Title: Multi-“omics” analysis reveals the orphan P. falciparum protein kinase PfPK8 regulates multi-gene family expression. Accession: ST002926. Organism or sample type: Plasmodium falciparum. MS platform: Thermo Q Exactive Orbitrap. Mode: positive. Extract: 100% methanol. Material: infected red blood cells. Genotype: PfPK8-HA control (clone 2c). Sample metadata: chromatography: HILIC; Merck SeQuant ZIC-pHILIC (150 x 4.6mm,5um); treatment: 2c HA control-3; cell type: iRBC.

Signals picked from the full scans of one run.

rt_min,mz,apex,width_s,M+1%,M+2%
10.42,239.072,7.9e6,4,-,-
10.42,477.278,5.0e6,5,21,-
10.42,239.145,2.7e6,16,-,-
10.42,477.111,2.2e6,4,-,-
10.44,450.194,1.9e6,78,-,-
10.45,834.352,2.5e6,19,-,-
10.45,239.197,1.6e6,5,-,-
10.47,239.065,4.1e6,29,-,-
10.47,954.901,1.4e6,8,-,-
10.48,239.137,9.4e6,7,-,-
10.48,1191.500,1.8e6,13,85,-
10.48,481.203,1.7e6,19,-,-
10.51,239.105,9.9e8,30,9,4
10.53,477.204,3.7e8,19,20,10
10.53,99.092,2.0e6,21,-,-
10.53,834.853,1.9e6,22,103,-
10.53,342.169,1.4e6,110,-,-
10.54,715.303,3.7e7,20,35,20
10.54,953.402,9.5e6,20,52,30
10.54,953.904,2.4e6,15,-,-
10.54,425.206,1.9e6,17,17,-
10.56,1072.451,1.8e6,15,81,-
10.60,477.261,2.4e6,15,-,-
10.62,239.151,2.1e6,15,-,-
10.68,475.222,2.0e6,15,-,-
10.73,239.131,5.3e6,5,-,-
10.73,239.086,5.0e6,5,-,-
10.73,737.285,2.2e6,110,-,-
10.74,238.115,2.8e6,15,25,-
10.74,499.186,2.4e6,12,23,8
10.76,370.200,2.2e7,10,17,4
10.76,261.088,2.7e6,13,12,-
10.83,86.097,2.3e6,6,-,-
10.86,137.046,2.7e6,12,5,-
10.86,318.166,2.6e6,16,16,4
10.87,132.102,5.9e7,14,7,-
10.87,269.088,3.0e6,11,11,-
10.87,261.144,2.5e6,16,12,2
10.87,86.096,2.4e6,7,7,-
10.97,384.187,1.3e7,18,20,4
10.97,440.250,4.3e6,20,26,4
10.99,204.123,2.2e6,13,9,-
11.07,162.076,1.9e6,11,5,-
11.22,86.096,2.1e6,4,-,-
11.22,334.161,1.9e6,18,-,-
11.24,212.095,1.7e7,235,-,-
11.24,118.086,6.1e6,13,6,-
11.24,298.151,1.5e6,13,12,-
11.29,86.096,2.5e6,9,7,-
11.31,132.102,4.6e7,13,7,-
11.42,187.108,4.9e7,20,8,1
11.49,217.118,2.9e7,20,10,1
11.54,150.058,2.0e7,11,5,4
11.54,230.248,3.0e6,53,16,-
11.54,133.032,2.1e6,11,5,6
11.60,205.097,1.3e7,15,13,-
11.60,188.071,4.5e6,16,14,-
11.83,244.093,4.7e6,13,10,2
11.92,213.098,9.5e6,21,9,1
11.92,227.114,4.0e6,14,8,-
11.97,149.023,1.5e6,241,-,-
12.09,253.129,2.9e6,15,12,-
12.27,152.057,1.7e7,14,6,-
12.27,247.129,1.6e6,14,11,-
12.35,130.086,5.7e7,12,6,-
12.41,255.101,5.0e6,14,9,5
12.41,247.058,2.8e6,15,8,-
12.41,173.092,1.4e6,13,8,-
12.48,118.086,5.7e7,12,5,-
12.54,284.099,2.1e6,13,9,-
12.60,332.075,4.0e6,14,11,2
12.68,717.061,1.6e6,21,9,42
12.70,713.067,3.4e6,22,17,81
12.70,711.070,2.8e6,22,21,-
12.70,709.073,1.4e6,21,-,-
12.72,116.071,9.3e7,12,5,-
12.73,323.064,1.9e6,14,15,-
12.83,327.130,1.7e7,14,16,2
12.87,378.151,2.7e6,8,15,-
12.87,348.070,2.3e6,49,14,-
12.87,136.076,2.2e6,12,12,-
12.89,182.081,4.0e7,12,10,1
12.89,165.055,4.1e6,12,8,-
12.89,363.155,2.3e6,8,27,4
12.92,204.063,1.7e6,12,18,-
13.15,230.113,2.2e7,15,9,1
13.30,166.053,4.3e6,13,7,6
13.30,330.073,1.6e6,21,11,-
13.38,233.113,2.5e6,14,10,-
13.45,213.098,3.7e6,16,8,-
13.54,247.092,1.9e6,13,-,-
13.55,348.070,7.7e7,13,12,2
13.55,136.062,1.9e6,15,6,-
13.58,695.133,4.2e6,12,32,6
13.60,385.128,2.1e7,13,18,5
13.60,370.052,1.8e6,18,-,-
13.64,489.266,1.9e6,12,21,-
13.66,277.103,3.8e6,12,12,1
13.79,246.181,7.1e6,15,12,1
13.87,183.086,3.0e6,13,8,-
13.89,251.069,7.3e6,10,8,4
13.89,170.058,1.8e6,10,-,-
13.94,263.087,6.6e6,11,11,-
14.00,333.564,5.4e6,12,-,-
14.00,123.055,2.9e6,13,-,-
14.03,664.116,6.4e7,15,27,7
14.05,332.562,8.1e7,12,25,-
14.05,542.068,7.1e6,13,21,5
14.05,971.200,4.7e6,12,41,15
14.05,308.053,4.6e6,6,-,-
14.05,308.140,2.1e6,8,-,-
14.05,524.058,1.6e6,12,-,-
14.05,428.035,1.5e6,13,-,-
14.06,308.121,2.4e6,8,-,-
14.06,490.250,2.2e6,13,-,-
14.06,179.048,1.4e6,14,-,-
14.09,308.091,2.8e8,14,12,4
14.11,345.078,1.4e6,14,-,-
14.12,615.175,9.3e6,12,35,15
14.12,308.062,2.8e6,9,-,-
14.15,461.272,5.2e6,14,23,-
14.17,360.224,2.4e6,16,17,-
14.22,344.066,7.8e6,13,-,-
14.22,362.076,3.0e6,12,-,-
14.23,237.064,3.5e6,13,-,-
14.23,112.050,3.4e6,11,3,-
14.23,384.115,3.1e6,11,16,-
14.26,473.120,2.1e7,13,18,4
14.29,198.097,8.6e6,13,-,-
14.29,330.073,2.0e6,22,14,-
14.34,132.065,4.2e7,12,5,1
14.39,316.150,2.3e6,13,-,-
14.40,258.110,7.6e7,14,9,2
14.40,205.082,1.6e6,10,5,-
14.42,148.060,2.3e8,14,5,1
14.42,120.065,2.2e7,10,5,-
14.42,102.055,4.9e6,14,5,-
14.42,295.113,3.1e6,11,12,-
14.42,244.202,1.4e6,116,-,-
14.45,130.050,2.3e7,14,-,-
14.48,170.042,2.1e6,17,5,-
14.48,148.076,1.9e6,10,-,-
14.50,148.048,3.9e6,8,-,-
14.50,306.129,2.7e6,12,13,-
14.50,425.044,2.1e6,13,15,-
14.51,148.073,2.5e6,8,-,-
14.53,249.108,1.6e7,12,10,2
14.56,132.077,2.9e7,11,5,1
14.56,302.135,3.0e6,17,14,-
14.56,375.223,2.0e6,11,23,-
14.64,198.097,6.7e6,11,6,-
14.66,90.055,6.0e6,10,4,-
14.67,156.077,5.9e7,10,6,-
14.67,231.097,3.4e6,23,-,-
14.69,110.071,1.5e6,10,-,-
14.71,134.045,1.8e7,10,5,1
14.71,173.021,1.7e6,11,-,-
14.71,306.058,1.4e6,7,-,-
14.72,215.618,3.2e6,11,-,-
14.72,262.051,1.7e6,12,-,-
14.72,430.229,1.7e6,10,19,-
14.74,90.055,2.7e6,6,-,-
14.75,184.004,1.9e6,6,-,-
14.77,184.059,1.3e7,7,-,-
14.77,339.143,1.9e6,8,-,-
14.80,124.999,3.1e6,13,-,-
14.81,184.073,1.5e9,13,5,1
14.81,428.179,1.8e7,13,17,3
14.81,98.984,2.4e6,14,-,-
14.81,367.090,1.6e6,10,-,-
14.81,608.087,1.5e6,12,-,-
14.83,508.109,2.9e6,14,22,-
14.83,300.084,1.8e6,12,-,-
14.85,367.139,1.5e8,13,11,2
14.85,245.113,1.5e7,17,11,-
14.85,184.052,1.4e7,5,-,-
14.85,184.100,6.0e6,11,-,-
14.85,550.205,5.9e6,9,20,-
14.85,184.008,3.9e6,10,-,-
14.85,691.175,1.4e6,11,21,-
14.86,184.091,2.1e7,10,5,-
14.86,184.046,5.6e6,12,-,-
14.86,325.043,5.5e6,12,-,-
14.99,147.076,1.9e8,12,6,1
14.99,130.050,5.2e7,12,5,1
14.99,397.149,4.6e6,9,15,-
14.99,263.052,2.6e6,11,-,-
15.04,148.073,1.5e6,12,-,-
15.05,214.084,4.1e7,12,7,1
15.05,147.089,3.5e6,12,-,-
15.05,276.728,2.5e6,59,38,-
15.08,404.213,2.3e6,13,18,-
15.10,336.048,4.8e6,12,15,-
15.10,431.072,3.7e6,13,14,-
15.11,414.163,7.5e6,13,14,-
15.13,191.066,3.0e6,12,10,-
15.13,231.073,1.9e6,11,-,-
15.13,335.064,1.9e6,11,11,-
15.15,245.061,6.7e6,12,16,-
15.16,231.097,1.2e8,12,10,1
